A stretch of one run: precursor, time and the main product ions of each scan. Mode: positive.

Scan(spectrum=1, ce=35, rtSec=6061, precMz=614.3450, productMz=[221.0600, 307.3684, 327.2208, 371.1544, 411.3533, 415.2559, 553.6340, 557.5287, 567.5961, 568.3167, 569.6406, 595.4356, 596.5213, 597.3840], abundance=[4, 4, 4, 4, 3, 100, 4, 3, 8, 5, 4, 25, 25, 41])

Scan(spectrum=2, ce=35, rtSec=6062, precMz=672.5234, productMz=[265.2550, 336.2693, 415.4085, 419.3417, 459.2335, 504.9821, 558.4389, 571.5505, 585.5267, 600.6867, 611.6019, 613.8474, 625.6138, 626.5455, 653.6841, 654.5922, 655.4849, 663.1185], abundance=[13, 10, 12, 53, 18, 10, 12, 15, 10, 12, 10, 14, 32, 26, 26, 100, 28, 19])

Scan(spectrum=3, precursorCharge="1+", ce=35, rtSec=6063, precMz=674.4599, productMz=[266.1848, 308.9867, 347.7142, 391.0439, 391.6536, 403.9998, 411.2993, 419.3918, 421.4439, 549.0283, 576.3553, 585.5673, 613.5154, 615.0760, 624.9058, 628.6643, 655.5220, 656.5231], abundance=[11, 13, 21, 13, 14, 21, 11, 22, 16, 12, 15, 12, 14, 14, 11, 25, 81, 100])

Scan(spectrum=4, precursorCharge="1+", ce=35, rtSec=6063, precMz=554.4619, productMz=[177.0633, 283.2155, 327.2043, 508.5460, 509.4145, 523.2892, 535.5846, 536.6128], abundance=[6, 4, 100, 6, 21, 3, 4, 16])

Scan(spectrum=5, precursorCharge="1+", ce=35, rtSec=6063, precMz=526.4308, productMz=[327.2169, 328.2056, 509.1839, 510.3276], abundance=[100, 15, 53, 10])

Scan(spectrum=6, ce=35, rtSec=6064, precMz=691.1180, productMz=[327.2631, 383.4160, 401.2858, 431.2918, 433.1741, 463.3326, 464.4391, 507.5959, 527.2352, 574.8465, 603.9123, 628.1865, 644.6466, 645.6047, 647.6500, 655.1088, 672.8019, 673.6887], abundance=[17, 10, 11, 12, 9, 27, 12, 10, 44, 10, 16, 12, 14, 9, 10, 20, 100, 34])

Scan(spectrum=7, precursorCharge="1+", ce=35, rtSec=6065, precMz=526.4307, productMz=[327.2831, 509.1234], abundance=[100, 45])

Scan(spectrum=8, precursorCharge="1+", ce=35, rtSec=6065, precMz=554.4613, productMz=[177.1037, 283.1641, 327.2139, 508.1559, 509.3065, 535.5966, 536.5738, 537.3726], abundance=[4, 3, 100, 3, 15, 4, 10, 5])

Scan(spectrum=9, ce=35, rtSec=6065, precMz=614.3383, productMz=[177.1407, 220.7460, 265.1682, 307.3476, 308.7917, 327.0904, 335.4027, 383.3723, 415.2268, 554.8372, 567.5775, 568.4755, 569.4722, 577.6721, 578.6500, 595.5088, 596.4467, 597.4180], abundance=[4, 4, 5, 7, 5, 5, 3, 4, 100, 5, 8, 7, 4, 4, 5, 20, 30, 39])

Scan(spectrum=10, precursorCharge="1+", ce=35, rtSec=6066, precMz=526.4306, productMz=[327.2184, 508.5571, 509.2410], abundance=[100, 8, 33])

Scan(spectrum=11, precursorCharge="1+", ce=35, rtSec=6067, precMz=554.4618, productMz=[177.1115, 220.9403, 239.2431, 327.3044, 508.5696, 509.4672, 536.6004], abundance=[4, 4, 4, 100, 6, 15, 12])

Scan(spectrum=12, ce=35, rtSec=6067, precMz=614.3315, productMz=[309.2487, 327.3322, 371.2664, 415.3235, 510.5981, 514.6584, 553.6412, 554.4380, 555.5200, 564.2094, 565.1567, 567.6356, 568.2566, 577.4341, 578.6031, 595.5732, 596.4868, 597.3804], abundance=[7, 5, 5, 100, 5, 4, 5, 5, 7, 5, 4, 9, 9, 5, 7, 41, 25, 62])

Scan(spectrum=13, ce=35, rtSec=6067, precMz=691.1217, productMz=[327.3134, 401.2653, 447.3525, 468.2755, 527.4888, 541.6805, 544.0895, 627.0338, 629.5881, 630.5651, 631.2965, 632.3162, 644.5382, 645.5529, 650.0884, 654.9868, 672.9724, 673.8232], abundance=[18, 30, 7, 7, 53, 7, 14, 10, 13, 8, 8, 9, 11, 14, 11, 22, 100, 37])

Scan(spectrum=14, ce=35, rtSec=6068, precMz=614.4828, productMz=[177.0972, 221.1023, 265.0235, 308.9605, 327.3587, 371.1791, 415.3362, 567.5954, 568.5488, 579.0110, 595.6312, 596.4288, 597.3772], abundance=[3, 5, 3, 3, 3, 3, 100, 4, 3, 5, 20, 17, 52])

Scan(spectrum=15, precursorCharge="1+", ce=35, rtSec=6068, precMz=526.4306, productMz=[327.2392, 509.1099], abundance=[100, 47])

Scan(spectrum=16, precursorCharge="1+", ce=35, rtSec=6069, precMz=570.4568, productMz=[265.0129, 283.2186, 371.2044, 513.4658, 551.5948, 552.4910, 553.3235], abundance=[4, 3, 100, 3, 8, 13, 30])

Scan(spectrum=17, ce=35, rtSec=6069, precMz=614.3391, productMz=[221.1098, 265.2206, 283.3508, 307.3679, 308.9631, 314.6691, 327.2752, 371.3092, 415.3030, 509.5172, 551.5230, 553.5491, 565.4781, 567.7051, 568.4003, 595.4980, 596.5649, 597.4719], abundance=[5, 6, 4, 8, 7, 4, 8, 5, 100, 7, 4, 4, 5, 9, 9, 31, 35, 60])

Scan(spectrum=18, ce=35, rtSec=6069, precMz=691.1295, productMz=[255.2606, 305.1539, 327.2363, 401.3989, 418.8220, 458.4073, 495.4639, 527.3416, 531.9137, 568.2873, 631.1992, 632.7947, 645.8287, 646.7142, 649.1208, 654.8160, 672.5097, 673.5511], abundance=[23, 17, 23, 37, 19, 16, 22, 63, 16, 17, 25, 18, 28, 21, 20, 25, 63, 100])

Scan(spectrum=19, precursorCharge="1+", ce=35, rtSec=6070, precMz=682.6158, productMz=[283.2448, 324.4014, 394.2149, 430.3826, 431.6805, 435.0494, 455.3323, 461.3904, 480.3483, 509.4611, 537.4955, 592.0303, 615.2965, 622.3359, 631.9858, 663.7396, 664.6363, 665.6612], abundance=[12, 13, 10, 100, 20, 15, 13, 9, 9, 11, 10, 16, 8, 16, 10, 12, 84, 43])

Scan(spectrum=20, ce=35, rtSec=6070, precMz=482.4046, productMz=[283.1508, 465.1994], abundance=[100, 97])

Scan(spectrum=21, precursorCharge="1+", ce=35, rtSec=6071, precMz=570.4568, productMz=[177.1057, 371.2720, 513.5084, 551.6491, 552.5655, 553.3052], abundance=[5, 100, 3, 9, 11, 24])

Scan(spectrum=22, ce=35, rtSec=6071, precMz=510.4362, productMz=[177.1311, 283.1708, 465.2831, 491.7108, 492.5471], abundance=[4, 100, 29, 3, 10])

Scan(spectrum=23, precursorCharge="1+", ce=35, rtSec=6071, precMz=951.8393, productMz=[431.1575, 449.3255, 671.9390, 675.6573, 697.6066, 699.7047, 701.3292, 835.5313, 915.5549, 933.1242, 933.8835, 935.1567, 936.0283], abundance=[12, 6, 5, 4, 13, 10, 14, 3, 3, 14, 12, 17, 100])

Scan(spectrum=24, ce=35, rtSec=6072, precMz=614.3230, productMz=[221.0540, 279.1643, 309.1957, 327.2900, 371.1205, 415.3036, 483.3297, 539.4455, 567.6193, 568.3239, 569.4215, 577.6408, 595.5540, 596.3831, 597.3021], abundance=[4, 4, 8, 6, 4, 100, 4, 3, 11, 6, 4, 5, 23, 22, 45])

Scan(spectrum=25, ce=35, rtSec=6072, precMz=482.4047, productMz=[283.1410, 465.2371], abundance=[100, 73])

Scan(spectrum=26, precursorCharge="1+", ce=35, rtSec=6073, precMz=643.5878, productMz=[255.2814, 265.1359, 283.2971, 371.4344, 390.4521, 415.3083, 416.4573, 433.1993, 567.3342, 579.4683, 581.5418, 597.0129, 598.0135, 606.9062, 607.7159, 624.6332, 625.4990, 626.4866], abundance=[15, 6, 10, 14, 7, 54, 6, 7, 6, 10, 5, 25, 9, 10, 8, 37, 100, 19])

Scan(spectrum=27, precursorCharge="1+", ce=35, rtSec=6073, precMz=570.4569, productMz=[283.1222, 327.3585, 371.2656, 513.4151, 514.4963, 551.6745, 552.6418, 553.3782], abundance=[3, 3, 100, 4, 3, 9, 12, 30])

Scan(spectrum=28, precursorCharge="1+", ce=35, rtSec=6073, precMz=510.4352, productMz=[177.1348, 283.1204, 464.7068, 465.4000, 491.4490, 492.5104], abundance=[4, 100, 5, 26, 4, 7])

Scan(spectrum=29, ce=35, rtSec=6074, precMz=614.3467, productMz=[221.1176, 327.2639, 371.2600, 375.2191, 397.2581, 415.2701, 509.4069, 550.2394, 567.4738, 568.4680, 577.4722, 578.4309, 594.9070, 595.5369, 596.3525, 597.3898], abundance=[5, 4, 4, 3, 5, 100, 4, 4, 11, 11, 6, 3, 4, 18, 36, 47])

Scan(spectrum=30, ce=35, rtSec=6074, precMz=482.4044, productMz=[283.1461, 464.5688, 465.2837], abundance=[100, 13, 72])

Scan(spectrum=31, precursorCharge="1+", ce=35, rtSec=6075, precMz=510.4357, productMz=[177.0486, 283.2015, 465.2842, 492.5518], abundance=[4, 100, 17, 9])

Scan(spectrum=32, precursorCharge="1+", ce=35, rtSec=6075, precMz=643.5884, productMz=[255.3059, 265.0013, 282.9201, 286.9955, 327.3793, 391.2997, 415.3416, 432.9818, 559.4777, 569.4341, 585.5308, 596.7049, 597.4351, 602.0237, 611.3921, 624.6533, 625.4611, 626.3751], abundance=[21, 17, 7, 12, 6, 8, 100, 10, 7, 7, 8, 18, 17, 6, 9, 40, 90, 29])

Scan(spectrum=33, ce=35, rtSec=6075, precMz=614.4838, productMz=[264.9723, 307.3252, 309.1883, 371.2080, 415.2433, 567.6183, 568.6222, 578.4749, 595.7291, 596.6078, 597.3965], abundance=[3, 4, 4, 4, 100, 4, 4, 4, 16, 16, 39])

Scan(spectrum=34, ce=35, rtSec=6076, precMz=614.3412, productMz=[220.9059, 265.2070, 309.1282, 371.1886, 415.2654, 567.4955, 568.4841, 569.5217, 595.5261, 596.5020, 597.4079], abundance=[3, 5, 4, 4, 100, 6, 4, 5, 19, 22, 30])

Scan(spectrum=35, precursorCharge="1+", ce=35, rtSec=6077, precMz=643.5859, productMz=[255.2859, 256.2832, 278.9285, 284.0836, 312.3745, 327.1707, 371.3762, 372.2302, 415.2417, 416.3909, 561.4437, 585.3525, 597.3015, 606.7418, 614.8041, 624.4077, 625.2314, 626.3924], abundance=[17, 7, 6, 6, 6, 6, 8, 7, 73, 10, 7, 8, 17, 8, 8, 8, 100, 18])

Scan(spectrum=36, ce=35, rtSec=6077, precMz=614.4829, productMz=[265.0861, 309.0016, 327.2915, 371.2698, 415.3544, 567.7530, 595.3936, 596.5255, 597.3798], abundance=[3, 3, 4, 3, 100, 4, 7, 17, 31])

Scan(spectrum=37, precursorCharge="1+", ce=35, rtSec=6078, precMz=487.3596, productMz=[305.2236, 306.2094, 375.2650, 399.2526, 405.4377, 423.2834, 429.4936, 431.1625, 441.2796, 442.5092, 444.5264, 445.7488, 451.4196, 469.4404, 470.3814], abundance=[100, 8, 7, 3, 3, 4, 3, 12, 13, 4, 4, 6, 4, 21, 3])

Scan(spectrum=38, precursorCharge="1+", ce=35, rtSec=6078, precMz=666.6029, productMz=[311.3077, 313.3794, 338.4122, 341.3173, 413.2363, 425.3352, 452.4670, 520.4479, 523.6252, 553.9998, 560.5615, 578.4603, 604.3829, 610.5707, 621.5317, 647.9764, 648.7640, 649.5485], abundance=[53, 16, 18, 13, 15, 15, 16, 16, 19, 21, 26, 17, 15, 18, 18, 49, 100, 36])

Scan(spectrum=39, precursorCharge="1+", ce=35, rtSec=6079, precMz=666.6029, productMz=[310.8132, 336.1123, 411.4879, 417.4399, 457.3676, 479.3914, 555.4761, 595.6689, 596.8206, 610.4479, 611.4573, 621.6818, 625.4796, 631.6542, 639.3107, 648.9699, 649.7012, 650.6636], abundance=[25, 12, 11, 14, 17, 12, 12, 12, 17, 24, 12, 17, 16, 12, 32, 60, 100, 15])

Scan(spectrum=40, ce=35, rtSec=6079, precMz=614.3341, productMz=[221.1196, 309.0593, 327.3164, 371.2683, 397.0521, 415.2757, 550.0045, 551.3332, 553.4769, 567.7480, 568.3739, 569.4265, 578.3922, 595.4323, 596.5986, 597.3766], abundance=[4, 4, 4, 4, 3, 100, 5, 3, 3, 5, 3, 3, 3, 24, 30, 28])

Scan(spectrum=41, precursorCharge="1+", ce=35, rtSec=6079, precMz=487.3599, productMz=[253.0199, 305.1825, 306.2906, 315.2612, 375.2226, 431.0044, 437.3141, 440.9949, 441.9425, 443.3103, 446.1270, 451.1956, 454.8260, 468.5148, 469.5315], abundance=[3, 100, 7, 5, 5, 18, 4, 9, 5, 7, 3, 6, 4, 20, 29])

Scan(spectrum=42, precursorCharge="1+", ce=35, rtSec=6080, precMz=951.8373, productMz=[431.1616, 449.1312, 697.6335, 701.4388, 751.4682, 905.7661, 933.2353, 934.0766, 935.3139, 936.0103], abundance=[13, 5, 12, 11, 4, 8, 14, 12, 29, 100])

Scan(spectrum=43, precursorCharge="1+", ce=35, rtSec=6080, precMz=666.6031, productMz=[283.3116, 311.3536, 312.2404, 336.4172, 347.1736, 423.1832, 465.4103, 481.1213, 522.2428, 560.9171, 578.6136, 610.5297, 631.2106, 634.4349, 647.8071, 648.6537, 649.6022, 653.0181], abundance=[17, 17, 13, 20, 13, 14, 15, 13, 17, 14, 13, 20, 18, 19, 36, 100, 31, 26])

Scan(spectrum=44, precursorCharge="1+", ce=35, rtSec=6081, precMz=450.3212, productMz=[127.0715, 149.0155, 166.9968, 260.8041, 278.9335, 387.2624, 389.3973, 391.3979, 403.4960, 404.3346, 405.0784, 414.3357, 415.1591, 418.4825, 419.3832, 431.3809, 432.3177, 433.2750], abundance=[12, 58, 21, 12, 71, 9, 9, 20, 21, 15, 100, 15, 11, 7, 15, 82, 65, 22])

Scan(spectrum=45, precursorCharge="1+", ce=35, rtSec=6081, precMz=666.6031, productMz=[309.3338, 310.2534, 336.3566, 341.3186, 389.0217, 413.0605, 417.4431, 419.6832, 457.5288, 465.4511, 540.5834, 578.2477, 604.6558, 609.4517, 621.4009, 623.5500, 648.7845, 649.6376], abundance=[22, 13, 11, 12, 12, 11, 16, 17, 19, 15, 11, 10, 14, 13, 18, 15, 89, 100])

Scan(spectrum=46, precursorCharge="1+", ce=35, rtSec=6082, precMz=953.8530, productMz=[295.9800, 431.2960, 432.1659, 433.0223, 448.0538, 697.6629, 698.7089, 699.7198, 701.3223, 702.4692, 703.4770, 835.6835, 893.6197, 895.7140, 935.0738, 936.2697, 936.8987, 937.9599], abundance=[3, 10, 8, 4, 4, 8, 15, 5, 3, 11, 4, 3, 4, 4, 11, 28, 100, 27])

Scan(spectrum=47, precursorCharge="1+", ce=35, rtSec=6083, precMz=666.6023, productMz=[311.3590, 337.3154, 383.3187, 385.4412, 441.2198, 469.3167, 552.6866, 563.7729, 566.7509, 578.5994, 593.6277, 599.7009, 609.5304, 626.5836, 631.1060, 639.7310, 648.9407, 649.7206], abundance=[43, 13, 12, 11, 11, 11, 15, 16, 13, 14, 11, 10, 21, 21, 16, 13, 100, 82])

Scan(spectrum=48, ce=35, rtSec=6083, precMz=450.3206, productMz=[127.1001, 149.0129, 163.0939, 167.0290, 260.8411, 278.9681, 391.3336, 392.3730, 403.8951, 404.9337, 406.1155, 413.4622, 414.9922, 419.0266, 419.7250, 431.3770, 432.3799, 433.1952], abundance=[11, 63, 7, 21, 6, 100, 19, 9, 11, 99, 7, 14, 17, 14, 7, 85, 77, 26])

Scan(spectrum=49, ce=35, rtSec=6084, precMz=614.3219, productMz=[307.2636, 309.1786, 327.1952, 371.3185, 415.3485, 441.5251, 479.2577, 553.4197, 567.6786, 568.5408, 572.8239, 577.5277, 578.8154, 595.5466, 596.4568, 597.2729], abundance=[10, 4, 6, 6, 100, 3, 3, 5, 12, 3, 3, 4, 5, 25, 25, 38])

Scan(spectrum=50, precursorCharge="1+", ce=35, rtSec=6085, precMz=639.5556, productMz=[253.1075, 255.2505, 311.3513, 312.8968, 369.2959, 371.3363, 387.2638, 388.6663, 389.4001, 406.3959, 407.0613, 583.2914, 593.2824, 594.4894, 611.5255, 620.8926, 621.6005, 622.4831], abundance=[5, 4, 5, 4, 16, 18, 12, 3, 46, 13, 20, 7, 9, 5, 28, 50, 100, 12])

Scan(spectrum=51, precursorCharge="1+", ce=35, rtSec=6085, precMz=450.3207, productMz=[127.1532, 148.9993, 167.0434, 275.0990, 278.8520, 319.3004, 369.2906, 387.3398, 391.3166, 404.3250, 405.0479, 413.4220, 415.3509, 419.4073, 421.4074, 431.3717, 432.3550, 433.2146], abundance=[17, 33, 21, 7, 81, 8, 7, 9, 9, 23, 99, 10, 12, 8, 10, 76, 100, 21])

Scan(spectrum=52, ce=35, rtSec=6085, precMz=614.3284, productMz=[265.0291, 322.9191, 327.3289, 371.2604, 393.4357, 415.3006, 532.6739, 550.3200, 567.5475, 568.5336, 569.5586, 577.7694, 578.5516, 579.2465, 595.5143, 596.6914, 597.4428], abundance=[5, 3, 4, 5, 3, 100, 3, 4, 8, 9, 7, 4, 4, 3, 28, 47, 18])

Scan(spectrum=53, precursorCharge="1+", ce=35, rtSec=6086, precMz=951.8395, productMz=[430.7227, 431.4429, 449.1288, 697.5945, 701.4055, 755.8837, 877.9937, 933.5776, 934.7725, 935.8676], abundance=[4, 11, 3, 13, 14, 3, 3, 12, 12, 100])

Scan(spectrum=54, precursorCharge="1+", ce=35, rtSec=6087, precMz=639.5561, productMz=[368.7022, 371.3524, 373.3246, 387.3578, 389.3574, 407.0223, 582.4783, 583.4129, 593.2792, 611.6386, 620.8652, 621.6266], abundance=[4, 19, 4, 6, 37, 15, 4, 3, 6, 18, 34, 100])

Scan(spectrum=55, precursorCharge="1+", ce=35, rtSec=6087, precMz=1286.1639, productMz=[590.3408, 836.7849, 917.9075, 919.8093, 932.0956, 963.9910, 1006.1528, 1009.9719, 1033.0005, 1128.6958, 1175.8499, 1186.9778, 1198.0465, 1228.7083, 1230.9426, 1241.0974, 1267.0835, 1270.3857], abundance=[11, 49, 22, 47, 31, 31, 15, 19, 46, 62, 92, 61, 28, 33, 23, 44, 70, 100])

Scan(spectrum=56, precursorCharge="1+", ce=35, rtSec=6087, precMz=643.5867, productMz=[301.0914, 327.3931, 335.3532, 336.2505, 389.3051, 391.9479, 406.2410, 459.3602, 523.2724, 563.0832, 581.3709, 589.4449, 598.0777, 609.2465, 625.7381, 626.6522, 627.3446, 635.0977], abundance=[11, 10, 8, 10, 10, 11, 17, 27, 11, 8, 10, 9, 32, 16, 66, 100, 76, 10])

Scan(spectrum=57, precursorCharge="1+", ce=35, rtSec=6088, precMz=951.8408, productMz=[431.1119, 449.3287, 683.0984, 697.6545, 698.6906, 701.4753, 893.7375, 934.8230, 935.8989, 936.9490], abundance=[13, 4, 6, 13, 4, 10, 4, 11, 100, 26])

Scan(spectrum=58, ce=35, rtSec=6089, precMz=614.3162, productMz=[256.1425, 264.9200, 283.2443, 307.3835, 309.2463, 367.3370, 415.3472, 491.2310, 550.4445, 554.4942, 567.4694, 568.3627, 569.4725, 577.9836, 578.7061, 595.4827, 596.4562, 597.3300], abundance=[6, 6, 5, 17, 6, 5, 100, 6, 7, 5, 15, 17, 15, 9, 5, 70, 38, 51])

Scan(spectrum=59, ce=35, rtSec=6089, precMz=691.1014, productMz=[327.3778, 381.3729, 401.2928, 447.4119, 527.4312, 574.5676, 587.6725, 592.8234, 600.9127, 615.5485, 628.3876, 631.7572, 633.7285, 644.5164, 645.5950, 655.6058, 672.6147, 673.5935], abundance=[29, 13, 14, 9, 23, 10, 17, 9, 19, 10, 9, 31, 22, 13, 13, 29, 100, 43])

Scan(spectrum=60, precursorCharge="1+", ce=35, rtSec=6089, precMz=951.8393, productMz=[431.1500, 447.0321, 449.1937, 683.2933, 697.5878, 698.7172, 701.4847, 933.8203, 935.8716, 936.8508], abundance=[14, 4, 5, 5, 12, 5, 7, 3, 100, 32])

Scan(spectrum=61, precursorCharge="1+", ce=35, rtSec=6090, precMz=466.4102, productMz=[177.1107, 239.1749, 283.1151, 284.3192, 420.6564, 421.3017, 430.6845, 447.3344, 448.4009, 449.3100], abundance=[4, 100, 12, 5, 11, 54, 4, 6, 14, 6])

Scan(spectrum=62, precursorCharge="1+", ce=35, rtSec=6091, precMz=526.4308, productMz=[327.3016, 508.7599, 509.4519], abundance=[100, 16, 53])

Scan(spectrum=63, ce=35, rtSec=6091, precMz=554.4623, productMz=[177.0572, 221.0130, 239.2695, 283.0843, 327.2633, 507.7718, 508.8748, 509.5135, 523.3298, 535.5944, 536.6953, 537.6281], abundance=[4, 4, 5, 4, 100, 5, 12, 22, 4, 5, 32, 5])

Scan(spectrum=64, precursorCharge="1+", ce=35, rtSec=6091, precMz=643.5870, productMz=[221.0687, 265.2646, 314.1282, 327.2925, 334.9460, 389.1708, 447.3339, 522.9687, 531.2956, 581.4865, 585.1760, 597.9089, 608.8238, 609.5965, 613.3440, 625.7039, 626.6230, 627.4471], abundance=[10, 10, 10, 17, 11, 16, 10, 17, 11, 14, 10, 11, 21, 14, 10, 58, 100, 58])

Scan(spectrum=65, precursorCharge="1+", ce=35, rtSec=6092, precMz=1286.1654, productMz=[615.7698, 764.1180, 931.6573, 942.7627, 987.0255, 1004.9471, 1006.7220, 1032.0642, 1071.1057, 1078.3569, 1086.6907, 1110.3921, 1126.0817, 1136.6279, 1211.1976, 1226.0597, 1240.5631, 1269.1351], abundance=[70, 27, 19, 22, 31, 20, 30, 27, 23, 38, 44, 30, 70, 34, 17, 35, 28, 100])

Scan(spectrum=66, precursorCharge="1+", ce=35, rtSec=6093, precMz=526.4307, productMz=[327.3090, 509.1928], abundance=[100, 69])

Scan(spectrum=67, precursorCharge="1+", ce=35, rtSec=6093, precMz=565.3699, productMz=[237.1185, 253.1718, 254.2424, 281.3476, 282.3420, 299.3090, 312.2582, 313.0521, 327.3397, 335.0287, 337.2038, 504.4831, 519.4100, 529.4544, 533.2887, 546.6825, 547.5247, 548.6428], abundance=[6, 100, 18, 46, 26, 14, 5, 4, 12, 4, 3, 3, 3, 6, 4, 21, 76, 13])

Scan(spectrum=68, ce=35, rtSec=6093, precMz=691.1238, productMz=[327.2512, 401.1951, 446.7411, 493.4306, 502.3907, 527.4424, 574.8467, 601.5999, 621.0293, 628.7536, 630.5405, 632.4264, 633.5103, 644.3957, 655.3127, 663.7294, 672.6518, 673.3593], abundance=[25, 16, 16, 14, 15, 21, 14, 15, 17, 13, 23, 27, 24, 34, 52, 13, 100, 31])

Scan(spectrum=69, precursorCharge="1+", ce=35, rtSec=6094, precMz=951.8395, productMz=[431.1678, 432.3082, 449.2170, 683.1580, 697.5239, 701.4080, 933.9497, 935.8184, 936.8874, 951.8323], abundance=[11, 5, 5, 6, 16, 10, 4, 100, 34, 9])

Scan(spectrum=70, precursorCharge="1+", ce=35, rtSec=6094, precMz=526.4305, productMz=[327.2542, 508.6819, 509.3769], abundance=[100, 16, 51])

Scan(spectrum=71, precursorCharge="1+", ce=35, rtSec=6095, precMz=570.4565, productMz=[177.0520, 371.2393, 513.3408, 514.5101, 551.6289, 552.5717, 553.3964], abundance=[3, 100, 4, 4, 6, 10, 33])

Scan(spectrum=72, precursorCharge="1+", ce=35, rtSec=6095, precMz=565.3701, productMz=[237.1039, 253.1175, 254.2269, 281.3257, 295.1703, 299.2852, 327.3753, 504.4138, 505.6091, 519.4050, 529.2408, 546.6586, 547.5456, 548.6048], abundance=[7, 100, 13, 32, 5, 10, 6, 3, 4, 4, 3, 28, 63, 15])

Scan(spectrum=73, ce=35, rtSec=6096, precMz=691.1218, productMz=[401.2971, 419.2844, 437.4075, 463.4058, 495.3872, 527.2603, 529.6133, 557.4278, 614.6650, 615.5084, 630.5297, 633.3972, 634.1040, 645.0219, 645.7482, 655.0455, 672.5232, 673.4285], abundance=[18, 15, 10, 8, 15, 22, 20, 9, 13, 24, 18, 28, 18, 9, 14, 17, 100, 98])

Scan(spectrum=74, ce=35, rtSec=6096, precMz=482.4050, productMz=[177.1078, 283.1311, 463.4268, 465.2282], abundance=[4, 100, 4, 98])

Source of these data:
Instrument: LTQ-FT (Thermo Fisher Scientific)
Sample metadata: a blank or control run
Study: LC-MS analysis of parsley
